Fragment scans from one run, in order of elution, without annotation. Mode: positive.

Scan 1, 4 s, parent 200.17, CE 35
123.41 ... 10000

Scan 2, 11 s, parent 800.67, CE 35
405.63 ... 10000

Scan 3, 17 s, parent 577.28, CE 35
155.00 ... 10000

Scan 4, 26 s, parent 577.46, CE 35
292.44 ... 10000

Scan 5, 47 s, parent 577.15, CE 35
211.41 ... 10000

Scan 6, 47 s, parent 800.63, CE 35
544.41 ... 10000

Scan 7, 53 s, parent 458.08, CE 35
236.63 ... 10000

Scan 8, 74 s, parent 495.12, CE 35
337.76 ... 10000

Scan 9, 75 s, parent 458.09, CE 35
241.09 ... 10000

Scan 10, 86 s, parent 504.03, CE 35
376.80 ... 10000

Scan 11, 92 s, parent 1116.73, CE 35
780.40 ... 10000

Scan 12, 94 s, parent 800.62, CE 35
441.20 ... 10000

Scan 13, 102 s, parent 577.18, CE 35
557.18 ... 10000

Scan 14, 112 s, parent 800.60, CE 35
348.88 ... 10000

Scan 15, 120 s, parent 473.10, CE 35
232.63 ... 2861,
466.88 ... 10000

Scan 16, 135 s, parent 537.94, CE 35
175.56 ... 10000

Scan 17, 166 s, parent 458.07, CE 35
180.62 ... 10000

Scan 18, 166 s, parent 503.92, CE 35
292.74 ... 10000

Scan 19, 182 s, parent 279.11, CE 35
118.29 ... 10000

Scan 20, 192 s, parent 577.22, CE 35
443.75 ... 10000

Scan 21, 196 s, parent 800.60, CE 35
721.89 ... 10000

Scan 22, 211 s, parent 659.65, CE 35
483.81 ... 10000

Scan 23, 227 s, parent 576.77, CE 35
401.86 ... 10000

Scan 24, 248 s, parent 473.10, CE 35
344.92 ... 10000

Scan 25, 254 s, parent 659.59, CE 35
353.30 ... 10000

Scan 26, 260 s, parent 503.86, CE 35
330.46 ... 10000

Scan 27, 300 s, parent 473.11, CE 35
189.54 ... 10000

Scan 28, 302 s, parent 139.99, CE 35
95.98 ... 1227,
97.02 ... 861,
97.92 ... 10000,
98.96 ... 6401,
118.09 ... 1300,
119.23 ... 1218,
120.15 ... 814,
121.11 ... 1124,
122.01 ... 935,
125.97 ... 837

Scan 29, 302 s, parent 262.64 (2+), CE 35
203.13 ... 1632,
217.19 ... 2720,
220.88 ... 10000,
222.00 ... 4712,
234.23 ... 1895,
244.17 ... 3982,
245.20 ... 5410,
247.39 ... 2769,
250.89 ... 2910,
262.41 ... 2142

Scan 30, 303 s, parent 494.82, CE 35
361.95 ... 640,
448.62 ... 1152,
449.26 ... 495,
453.86 ... 10000,
458.81 ... 693,
471.36 ... 1885,
472.04 ... 789,
476.45 ... 1997,
477.24 ... 2456,
483.56 ... 548

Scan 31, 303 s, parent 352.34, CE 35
307.13 ... 452,
312.10 ... 10000,
329.63 ... 4363,
330.24 ... 5957,
335.25 ... 1016

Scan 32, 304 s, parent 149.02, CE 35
81.00 ... 1653,
93.13 ... 2400,
104.98 ... 1694,
107.06 ... 3799,
120.23 ... 1766,
121.10 ... 10000,
128.27 ... 4399,
131.00 ... 9062,
132.03 ... 3608,
137.21 ... 8716

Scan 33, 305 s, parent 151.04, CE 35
109.97 ... 10000,
110.97 ... 1098,
127.91 ... 828

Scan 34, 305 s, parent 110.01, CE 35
66.00 ... 6235,
68.88 ... 853,
81.95 ... 3743,
89.53 ... 10000,
98.34 ... 6182

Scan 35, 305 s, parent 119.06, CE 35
73.06 ... 339,
74.03 ... 1160,
75.01 ... 1685,
75.96 ... 396,
90.06 ... 1874,
91.02 ... 395,
98.44 ... 1304,
101.17 ... 678,
101.96 ... 10000,
107.42 ... 1062

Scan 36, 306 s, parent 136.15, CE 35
60.99 ... 5273,
75.96 ... 3560,
89.01 ... 2427,
90.00 ... 372,
118.04 ... 690,
119.08 ... 10000,
127.02 ... 323

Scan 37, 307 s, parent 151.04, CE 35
110.13 ... 10000,
127.88 ... 518,
134.05 ... 306

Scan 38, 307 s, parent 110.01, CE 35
65.98 ... 6455,
68.88 ... 948,
81.98 ... 4319,
89.50 ... 10000,
98.33 ... 5479

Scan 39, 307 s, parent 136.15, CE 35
60.92 ... 4683,
76.00 ... 3594,
89.04 ... 5464,
118.05 ... 1512,
119.10 ... 10000

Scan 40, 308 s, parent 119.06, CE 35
71.98 ... 435,
73.07 ... 1418,
74.01 ... 1605,
75.08 ... 1682,
76.07 ... 429,
90.02 ... 1963,
98.47 ... 776,
101.02 ... 883,
101.99 ... 10000,
107.34 ... 856

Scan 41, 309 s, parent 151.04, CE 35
109.98 ... 10000,
127.91 ... 883,
133.12 ... 553,
134.09 ... 2081

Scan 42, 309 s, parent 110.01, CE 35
65.90 ... 9658,
67.03 ... 307,
68.92 ... 1708,
82.00 ... 6157,
89.48 ... 10000,
98.37 ... 6528

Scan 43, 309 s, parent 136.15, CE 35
60.94 ... 3486,
75.99 ... 2861,
89.01 ... 10000,
118.03 ... 2179,
119.08 ... 7798

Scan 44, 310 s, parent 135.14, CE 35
59.98 ... 848,
60.97 ... 3225,
75.03 ... 1973,
76.10 ... 566,
87.99 ... 10000,
89.03 ... 4170,
93.11 ... 358,
107.03 ... 1113,
117.11 ... 1339,
118.08 ... 8579

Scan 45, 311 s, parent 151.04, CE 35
109.93 ... 10000,
127.93 ... 912,
133.07 ... 1212,
134.11 ... 5356

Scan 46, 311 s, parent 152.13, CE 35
110.99 ... 854,
134.11 ... 955,
135.03 ... 10000

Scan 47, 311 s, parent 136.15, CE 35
60.96 ... 2710,
76.01 ... 1968,
89.03 ... 10000,
118.05 ... 1831,
119.10 ... 6211

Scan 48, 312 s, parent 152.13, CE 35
111.07 ... 946,
134.32 ... 1586,
135.11 ... 10000

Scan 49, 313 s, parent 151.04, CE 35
109.96 ... 10000,
127.95 ... 1017,
133.11 ... 1484,
134.12 ... 9150

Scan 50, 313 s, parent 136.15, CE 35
60.95 ... 2798,
76.03 ... 2112,
89.00 ... 10000,
118.02 ... 1757,
119.03 ... 6626

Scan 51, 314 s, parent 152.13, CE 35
110.97 ... 881,
134.30 ... 1622,
135.07 ... 10000

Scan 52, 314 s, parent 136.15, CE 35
60.98 ... 3237,
76.02 ... 2194,
89.02 ... 10000,
118.07 ... 1990,
119.10 ... 8037

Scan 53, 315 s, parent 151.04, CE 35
109.95 ... 10000,
127.94 ... 1003,
133.10 ... 1599,
134.05 ... 9590

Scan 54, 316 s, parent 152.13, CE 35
111.06 ... 797,
134.29 ... 1627,
135.08 ... 10000

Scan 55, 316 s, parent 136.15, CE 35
60.94 ... 4478,
76.04 ... 2969,
89.03 ... 9727,
118.04 ... 1671,
119.02 ... 10000

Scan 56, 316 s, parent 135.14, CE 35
59.96 ... 1206,
60.97 ... 3962,
75.03 ... 2861,
76.02 ... 854,
88.03 ... 8740,
89.01 ... 3037,
93.10 ... 314,
107.04 ... 824,
117.06 ... 1305,
118.09 ... 10000

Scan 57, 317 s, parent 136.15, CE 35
61.05 ... 4602,
75.98 ... 3318,
89.00 ... 6948,
118.05 ... 1241,
119.07 ... 10000

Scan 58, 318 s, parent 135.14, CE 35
59.93 ... 1274,
60.97 ... 4080,
74.99 ... 2773,
76.00 ... 944,
87.99 ... 5674,
89.11 ... 2269,
107.00 ... 621,
117.15 ... 820,
118.06 ... 10000

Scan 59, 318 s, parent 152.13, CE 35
111.02 ... 732,
134.32 ... 1621,
135.10 ... 10000

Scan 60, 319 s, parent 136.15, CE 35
60.97 ... 5156,
76.00 ... 3572,
89.05 ... 4224,
118.06 ... 718,
119.07 ... 10000

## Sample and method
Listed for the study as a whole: Medicago truncatula, blank sample
Instrument: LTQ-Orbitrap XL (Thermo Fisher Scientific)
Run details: treatment: 13C-labeled; tissue: shoot; organism: Medicago truncatula; cultivar: Jemalong A17
Title: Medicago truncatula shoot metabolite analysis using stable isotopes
